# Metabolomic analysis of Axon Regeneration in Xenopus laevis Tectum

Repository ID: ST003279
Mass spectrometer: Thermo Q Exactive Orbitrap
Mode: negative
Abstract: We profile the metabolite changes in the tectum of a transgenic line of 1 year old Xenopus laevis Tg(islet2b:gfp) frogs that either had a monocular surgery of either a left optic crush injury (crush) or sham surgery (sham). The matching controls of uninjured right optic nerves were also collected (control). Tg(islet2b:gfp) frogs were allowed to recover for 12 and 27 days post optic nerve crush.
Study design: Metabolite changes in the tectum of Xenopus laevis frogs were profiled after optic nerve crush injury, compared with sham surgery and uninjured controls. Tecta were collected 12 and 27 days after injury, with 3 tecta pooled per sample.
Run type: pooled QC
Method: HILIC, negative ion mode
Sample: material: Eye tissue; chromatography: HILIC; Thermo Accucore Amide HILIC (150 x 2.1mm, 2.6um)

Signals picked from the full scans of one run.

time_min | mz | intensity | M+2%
11.52 | 170.9436 | 3.1e3 | -
11.52 | 256.9593 | 3.1e3 | -
11.52 | 168.8355 | 3.0e3 | -
11.52 | 172.8296 | 2.9e3 | -
11.52 | 262.9764 | 2.8e3 | -
11.52 | 187.8605 | 2.7e3 | -
11.52 | 130.9563 | 2.6e3 | -
11.52 | 158.9778 | 2.3e3 | -
11.52 | 167.9310 | 2.1e3 | -
11.52 | 169.8733 | 1.7e3 | -
11.52 | 265.1482 | 1.4e3 | -
11.52 | 179.9022 | 1.4e3 | -
11.52 | 286.9124 | 1.3e3 | -
11.52 | 209.9338 | 1.2e3 | -
11.52 | 172.9406 | 1.2e3 | -
11.52 | 140.9118 | 1.1e3 | -
11.52 | 172.8313 | 1.1e3 | -
11.52 | 222.0802 | 9.5e2 | -
11.52 | 142.9089 | 8.0e2 | -
11.52 | 114.9888 | 7.8e2 | -
11.52 | 324.3069 | 3.2e2 | -
11.58 | 305.9636 | 8.4e2 | -
11.58 | 423.2076 | 7.7e2 | -
11.60 | 134.8651 | 1.5e4 | -
11.60 | 158.8460 | 1.2e4 | -
11.60 | 170.8702 | 1.1e4 | -
11.60 | 172.8672 | 7.2e3 | -
11.60 | 161.8416 | 6.4e3 | -
11.60 | 166.8325 | 6.4e3 | -
11.60 | 163.8387 | 6.0e3 | -
11.60 | 189.8575 | 3.4e3 | -
11.60 | 258.9162 | 2.0e3 | -
11.60 | 255.8223 | 1.6e3 | -
11.60 | 148.9493 | 7.2e2 | -
11.60 | 209.0041 | 5.4e2 | -
11.60 | 91.8760 | 4.5e2 | -
11.63 | 207.8364 | 3.3e3 | -
11.63 | 178.8147 | 4.2e2 | -
11.65 | 286.0813 | 1.2e4 | -
11.65 | 258.0468 | 1.2e4 | -
11.65 | 193.8151 | 9.9e3 | -
11.65 | 155.8733 | 6.6e3 | -
11.65 | 244.9855 | 4.8e3 | -
11.65 | 381.1605 | 4.0e3 | 35
11.65 | 205.8393 | 2.8e3 | -
11.65 | 157.8718 | 2.6e3 | -
11.65 | 110.9989 | 2.3e3 | -
11.65 | 298.0967 | 2.2e3 | -
11.65 | 118.0036 | 2.0e3 | -
11.65 | 162.9817 | 1.9e3 | -
11.65 | 157.8702 | 1.7e3 | -
11.65 | 206.0125 | 1.7e3 | -
11.65 | 153.9913 | 1.7e3 | -
11.65 | 159.8687 | 1.4e3 | -
11.65 | 418.0813 | 1.3e3 | -
11.65 | 209.8335 | 1.3e3 | -
11.65 | 178.8799 | 1.2e3 | -
11.65 | 386.0750 | 1.1e3 | -
11.65 | 248.9734 | 1.1e3 | -
11.65 | 121.0033 | 1.1e3 | -
11.65 | 197.8020 | 1.1e3 | -
11.65 | 135.0190 | 9.4e2 | -
11.65 | 241.7580 | 9.2e2 | -
11.65 | 224.8034 | 9.1e2 | -
11.65 | 594.3228 | 8.4e2 | -
11.65 | 131.9893 | 6.8e2 | -
11.65 | 263.1152 | 5.7e2 | -
11.65 | 441.4527 | 3.9e2 | -
11.73 | 219.8551 | 2.5e3 | -
11.73 | 221.8522 | 2.4e3 | -
11.73 | 203.7987 | 2.3e3 | -
11.73 | 256.9195 | 1.2e3 | -
11.73 | 173.0843 | 6.8e2 | -
11.76 | 166.9148 | 1.8e3 | -
11.76 | 169.8330 | 8.1e2 | -
11.78 | 188.8970 | 3.0e3 | -
11.78 | 168.9119 | 9.6e2 | -
11.78 | 240.0047 | 3.5e2 | -
11.81 | 190.8941 | 2.0e3 | -
11.81 | 134.8937 | 6.6e2 | -
11.83 | 230.0072 | 4.3e2 | -
11.88 | 93.0067 | 7.0e3 | -
11.88 | 87.7235 | 7.3e2 | -
11.88 | 87.7231 | 5.7e2 | -
11.91 | 92.0059 | 1.7e4 | -
11.91 | 134.8638 | 1.3e4 | -
11.91 | 119.0340 | 1.3e4 | -
11.91 | 180.9725 | 1.2e4 | -
11.91 | 160.8427 | 1.1e4 | -
11.91 | 128.9586 | 1.1e4 | -
11.91 | 189.8576 | 8.0e3 | -
11.91 | 127.0003 | 5.2e3 | -
11.91 | 196.9466 | 2.2e3 | -
11.91 | 129.9748 | 2.0e3 | -
11.91 | 262.9765 | 1.6e3 | -
11.91 | 265.1482 | 1.1e3 | -
11.91 | 384.9359 | 1.0e3 | -
11.91 | 222.0802 | 9.7e2 | -
11.91 | 789.5217 | 9.6e2 | -
11.94 | 170.8702 | 1.2e4 | -
11.94 | 174.9555 | 1.1e4 | -
11.94 | 166.8325 | 9.5e3 | -
11.94 | 248.9607 | 5.6e3 | -
11.94 | 258.9163 | 1.9e3 | -
11.94 | 167.9310 | 1.7e3 | -
11.94 | 146.9651 | 1.6e3 | -
11.94 | 170.8326 | 1.6e3 | -
11.94 | 316.9482 | 1.5e3 | -
11.94 | 132.8659 | 1.4e3 | -
11.94 | 264.9348 | 1.3e3 | -
11.97 | 134.8651 | 2.0e4 | -
11.97 | 218.0933 | 1.8e4 | -
11.97 | 136.8622 | 1.7e4 | -
11.97 | 257.8194 | 7.1e3 | -
11.97 | 255.8223 | 6.5e3 | -
11.97 | 158.9903 | 6.2e3 | -
11.97 | 219.8551 | 6.0e3 | -
11.97 | 136.8610 | 5.9e3 | -
11.97 | 221.8522 | 5.9e3 | -
11.97 | 207.8365 | 5.2e3 | -
11.97 | 381.1605 | 4.4e3 | -
11.97 | 155.8733 | 3.9e3 | -
11.97 | 421.2272 | 3.4e3 | -
11.97 | 194.9883 | 3.4e3 | -
11.97 | 148.0065 | 3.2e3 | -
11.97 | 135.9701 | 3.0e3 | -
11.97 | 105.9593 | 2.7e3 | -
11.97 | 186.1031 | 2.6e3 | -
11.97 | 160.8380 | 2.5e3 | -
11.97 | 298.0967 | 2.3e3 | -
11.97 | 206.0125 | 2.1e3 | -
11.97 | 223.8493 | 2.0e3 | -
11.97 | 140.9119 | 1.9e3 | -
11.97 | 173.0844 | 1.7e3 | -
11.97 | 135.0749 | 1.6e3 | -
11.97 | 157.8716 | 1.5e3 | -
11.97 | 162.9021 | 1.5e3 | -
11.97 | 130.9557 | 1.4e3 | -
11.97 | 228.9940 | 1.3e3 | -
11.97 | 157.8702 | 1.3e3 | -
11.97 | 250.1119 | 1.3e3 | -
11.97 | 236.0960 | 1.2e3 | -
11.97 | 177.8442 | 1.2e3 | -
11.97 | 243.7553 | 1.2e3 | -
11.97 | 150.9407 | 1.1e3 | -
11.97 | 178.8148 | 9.7e2 | -
11.97 | 182.0220 | 8.5e2 | -
11.97 | 164.8992 | 8.5e2 | -
11.97 | 121.0033 | 8.3e2 | -
11.97 | 157.8622 | 7.7e2 | -
11.97 | 169.9281 | 7.3e2 | -
11.97 | 260.1407 | 6.9e2 | -
11.97 | 224.8034 | 6.7e2 | -
11.97 | 117.0187 | 6.0e2 | -
11.99 | 300.0941 | 5.3e2 | -
12.05 | 212.9789 | 5.8e3 | -
12.05 | 352.0730 | 4.7e3 | -
12.05 | 418.0813 | 2.2e3 | -
12.05 | 336.0781 | 2.1e3 | -
12.05 | 110.9989 | 2.0e3 | -
12.05 | 148.9516 | 1.8e3 | -
12.05 | 144.9910 | 1.4e3 | -
12.05 | 386.0750 | 1.3e3 | -
12.05 | 270.0654 | 1.3e3 | -
12.05 | 248.9734 | 1.1e3 | -
12.05 | 131.9893 | 8.0e2 | -
12.05 | 232.1091 | 7.3e2 | -
12.05 | 126.9040 | 6.3e2 | -
12.05 | 314.1126 | 5.6e2 | -
12.05 | 209.0615 | 4.5e2 | -
12.05 | 176.8167 | 4.5e2 | -
12.07 | 178.9767 | 1.6e4 | -
12.07 | 193.8151 | 1.2e4 | -
12.07 | 244.9855 | 7.7e3 | -
12.07 | 344.9794 | 3.5e3 | -
12.07 | 214.1347 | 2.8e3 | -
12.07 | 203.7987 | 2.6e3 | -
12.07 | 200.1189 | 2.3e3 | -
12.07 | 294.9824 | 2.1e3 | -
12.07 | 224.9827 | 1.7e3 | -
12.07 | 391.1894 | 1.5e3 | -
12.07 | 259.0501 | 1.4e3 | -
12.07 | 383.1577 | 1.3e3 | -
12.07 | 241.7580 | 1.3e3 | -
12.07 | 284.0811 | 1.2e3 | -
12.07 | 168.9887 | 1.2e3 | -
12.07 | 211.0649 | 1.1e3 | -
12.07 | 182.9880 | 8.9e2 | -
12.07 | 135.0190 | 8.6e2 | -
12.07 | 311.1692 | 7.7e2 | -
12.07 | 239.7604 | 7.6e2 | -
12.07 | 422.2306 | 5.1e2 | -
12.10 | 248.9606 | 4.1e3 | -
12.10 | 330.9641 | 1.3e3 | -
12.10 | 179.8413 | 1.3e3 | -
12.10 | 87.7250 | 8.0e2 | -
12.10 | 87.7244 | 7.7e2 | -
12.10 | 114.9888 | 7.6e2 | -
12.10 | 441.6816 | 7.4e2 | -
12.10 | 439.6845 | 7.0e2 | -
12.10 | 142.9090 | 5.6e2 | -
12.10 | 993.3463 | 4.9e2 | -
12.10 | 156.0559 | 4.7e2 | -
12.12 | 134.8651 | 2.0e4 | -
12.12 | 136.8622 | 1.5e4 | -
12.12 | 92.0058 | 1.2e4 | -
12.12 | 128.9586 | 8.5e3 | -
12.12 | 119.0340 | 7.9e3 | -
12.12 | 257.8194 | 6.0e3 | -
12.12 | 205.8394 | 5.7e3 | -
12.12 | 136.8610 | 5.5e3 | -
12.12 | 255.8223 | 5.2e3 | -
12.12 | 127.0003 | 5.0e3 | -
12.12 | 138.8592 | 2.5e3 | -
12.12 | 113.9879 | 2.4e3 | -
12.12 | 129.9748 | 2.4e3 | -
12.12 | 135.9701 | 2.1e3 | -
12.12 | 221.8004 | 2.1e3 | -
12.12 | 223.7985 | 2.1e3 | -
12.12 | 123.9011 | 1.9e3 | -
12.12 | 993.3767 | 5.8e2 | -
12.12 | 87.7217 | 4.7e2 | -
12.15 | 82.9707 | 1.3e4 | -
12.15 | 158.9903 | 1.0e4 | -
12.15 | 93.0067 | 7.0e3 | -
12.15 | 94.9894 | 5.4e3 | -
12.15 | 225.7957 | 2.4e3 | -
12.15 | 98.9479 | 1.8e3 | -
12.15 | 130.9557 | 1.8e3 | -
12.15 | 91.8758 | 5.8e2 | -
12.18 | 87.7261 | 6.5e2 | -
12.33 | 180.9725 | 1.6e4 | -
12.33 | 158.9903 | 1.5e4 | -
12.33 | 210.0615 | 1.4e4 | -
12.33 | 136.8611 | 1.3e4 | -
12.33 | 219.8552 | 1.3e4 | -
12.33 | 221.8523 | 1.3e4 | -
12.33 | 127.0003 | 1.2e4 | -
12.33 | 205.8394 | 1.2e4 | -
12.33 | 170.8702 | 1.2e4 | -
12.33 | 257.8195 | 1.1e4 | -
12.33 | 255.8224 | 1.0e4 | -
12.33 | 207.8365 | 1.0e4 | -
12.33 | 204.9438 | 9.4e3 | -
12.33 | 163.8388 | 9.1e3 | -
12.33 | 190.9281 | 7.8e3 | -
12.33 | 174.9555 | 7.7e3 | -
12.33 | 223.7987 | 7.6e3 | -
12.33 | 221.8004 | 7.5e3 | -
12.33 | 172.8673 | 6.9e3 | -
12.33 | 248.9607 | 6.9e3 | -
12.33 | 155.8734 | 6.8e3 | -
12.33 | 188.9713 | 5.9e3 | -
12.33 | 180.8991 | 5.7e3 | -
12.33 | 198.8080 | 4.7e3 | -
12.33 | 225.7956 | 4.5e3 | -
12.33 | 123.9011 | 4.4e3 | -
12.33 | 186.1032 | 4.1e3 | -
12.33 | 287.0847 | 4.1e3 | -
12.33 | 209.8336 | 4.1e3 | -
12.33 | 148.0065 | 4.1e3 | -
12.33 | 194.9883 | 4.0e3 | -
12.33 | 223.8493 | 3.6e3 | -
12.33 | 262.9764 | 3.5e3 | -
12.33 | 159.8445 | 3.4e3 | -
12.33 | 203.9469 | 3.4e3 | -
12.33 | 119.9460 | 2.9e3 | -
12.33 | 196.9467 | 2.7e3 | -
12.33 | 214.1347 | 2.7e3 | -
12.33 | 316.9484 | 2.7e3 | -
12.33 | 200.1189 | 2.6e3 | -
12.33 | 421.2274 | 2.4e3 | -
12.33 | 258.9163 | 1.9e3 | -
12.33 | 178.8149 | 1.9e3 | -
12.33 | 146.9651 | 1.9e3 | -
12.33 | 173.0845 | 1.8e3 | -
12.33 | 167.9310 | 1.6e3 | -
12.33 | 238.9318 | 1.4e3 | -
12.33 | 157.8704 | 1.2e3 | -
12.33 | 250.1118 | 1.1e3 | -
12.33 | 991.6369 | 6.8e2 | -
12.36 | 993.4594 | 6.9e2 | -
12.39 | 92.0058 | 1.7e4 | -
12.39 | 82.9707 | 1.1e4 | -
12.39 | 119.0340 | 1.1e4 | -
12.39 | 93.0067 | 6.2e3 | -
12.39 | 94.9894 | 4.1e3 | -
12.39 | 96.9864 | 1.9e3 | -
12.39 | 114.9888 | 1.6e3 | -
12.39 | 105.9593 | 1.6e3 | -
12.39 | 242.9436 | 1.1e3 | -
12.39 | 182.9881 | 8.4e2 | -
12.39 | 87.7314 | 7.5e2 | -
12.39 | 789.5639 | 6.8e2 | -
12.41 | 84.9499 | 8.7e3 | -
12.41 | 381.1606 | 2.9e3 | -
12.44 | 178.9767 | 1.0e4 | -
12.44 | 87.7284 | 7.8e2 | -
12.44 | 159.9936 | 4.3e2 | -
12.49 | 789.5532 | 8.2e2 | -
12.52 | 148.9515 | 2.2e3 | -
12.57 | 87.7249 | 8.7e2 | -
12.62 | 168.9120 | 6.2e2 | -
12.65 | 161.8416 | 1.6e4 | -
12.65 | 128.9586 | 1.5e4 | -
12.65 | 189.8577 | 1.4e4 | -
12.65 | 127.0003 | 1.3e4 | -
12.65 | 136.8610 | 1.0e4 | -
12.65 | 163.8387 | 9.9e3 | -
12.65 | 166.8325 | 8.7e3 | -
12.65 | 248.9607 | 7.7e3 | -
12.65 | 105.0182 | 7.0e3 | -
12.65 | 129.9748 | 5.5e3 | -
12.65 | 194.9883 | 5.4e3 | -
12.65 | 381.1605 | 5.4e3 | -
12.65 | 135.9701 | 4.9e3 | -
12.65 | 170.8703 | 4.7e3 | -
12.65 | 186.1032 | 4.4e3 | -
12.65 | 200.1189 | 4.1e3 | -
12.65 | 262.9765 | 4.1e3 | -
12.65 | 203.7987 | 3.8e3 | -
12.65 | 148.0065 | 3.7e3 | -
12.65 | 68.9945 | 2.3e3 | -
12.65 | 344.9795 | 2.0e3 | -
12.65 | 102.9557 | 2.0e3 | -
12.65 | 162.8348 | 1.9e3 | -
12.65 | 105.9593 | 1.8e3 | -
12.65 | 250.1118 | 1.8e3 | -
12.65 | 284.0812 | 1.4e3 | -
12.65 | 270.0656 | 1.1e3 | -
12.65 | 789.5048 | 1.0e3 | -
12.65 | 153.9914 | 9.4e2 | -
12.65 | 110.9989 | 9.3e2 | -
12.65 | 118.0036 | 9.1e2 | -
12.65 | 87.7252 | 6.3e2 | -
12.67 | 162.9816 | 8.8e3 | -
12.67 | 352.0730 | 7.7e3 | -
12.67 | 244.9854 | 4.7e3 | -
12.67 | 328.1284 | 9.1e2 | -
12.67 | 87.7228 | 7.2e2 | -
12.67 | 322.0484 | 5.7e2 | -
12.70 | 178.9767 | 1.7e4 | 95
12.70 | 336.0781 | 3.4e3 | -
12.70 | 84.9894 | 2.3e3 | -
12.70 | 210.9832 | 1.1e3 | -
12.70 | 224.9827 | 1.1e3 | -
12.73 | 82.9707 | 4.7e3 | -
12.75 | 158.8460 | 1.5e4 | -
12.75 | 161.8416 | 1.4e4 | -
12.75 | 136.8611 | 1.4e4 | -
12.75 | 223.8495 | 1.1e4 | -
12.75 | 159.8445 | 1.1e4 | -
12.75 | 127.0004 | 1.1e4 | -
12.75 | 128.9587 | 1.0e4 | -
12.75 | 187.8606 | 9.8e3 | -
12.75 | 221.8005 | 8.5e3 | -
12.75 | 223.7985 | 8.3e3 | -
12.75 | 138.8593 | 7.3e3 | -
12.75 | 155.8734 | 6.3e3 | -
12.75 | 248.9608 | 6.0e3 | -
12.75 | 123.9011 | 5.6e3 | -
12.75 | 177.8443 | 5.5e3 | -
12.75 | 179.8414 | 4.8e3 | -
12.75 | 194.9883 | 4.7e3 | -
12.75 | 148.0066 | 4.6e3 | -
12.75 | 200.1190 | 4.3e3 | -
12.75 | 186.1032 | 4.2e3 | -
12.75 | 214.1348 | 4.2e3 | -
12.75 | 140.9119 | 3.4e3 | -
12.75 | 421.2274 | 3.3e3 | -
12.75 | 146.9652 | 3.1e3 | -
12.75 | 226.9784 | 1.7e3 | -
12.75 | 166.9148 | 1.4e3 | -
12.75 | 237.8614 | 1.3e3 | -
12.84 | 107.9925 | 2.8e3 | -
12.86 | 193.8151 | 1.2e4 | -
12.86 | 92.9268 | 6.1e3 | -
12.92 | 136.8621 | 1.9e4 | -
12.92 | 381.1606 | 1.5e4 | 32
12.92 | 127.0002 | 1.1e4 | -
12.92 | 186.1031 | 9.2e3 | -
12.92 | 214.1347 | 8.4e3 | -
12.92 | 163.8386 | 8.1e3 | -
12.92 | 177.8442 | 7.2e3 | -
12.92 | 136.8610 | 6.8e3 | -
12.92 | 188.8969 | 6.4e3 | -
12.92 | 187.8604 | 4.8e3 | -
12.92 | 116.9275 | 4.2e3 | -
12.92 | 250.1118 | 4.1e3 | -
12.92 | 155.8733 | 4.0e3 | -
12.92 | 153.8678 | 3.0e3 | -
12.92 | 206.0125 | 2.8e3 | -
12.92 | 184.0190 | 2.0e3 | -
12.92 | 230.0072 | 1.3e3 | -
12.92 | 277.1308 | 1.3e3 | -
12.92 | 213.9702 | 1.1e3 | -
12.92 | 391.1894 | 1.1e3 | -
12.92 | 186.8830 | 9.5e2 | -
12.94 | 443.6787 | 1.6e4 | -
12.94 | 286.0813 | 1.5e4 | -
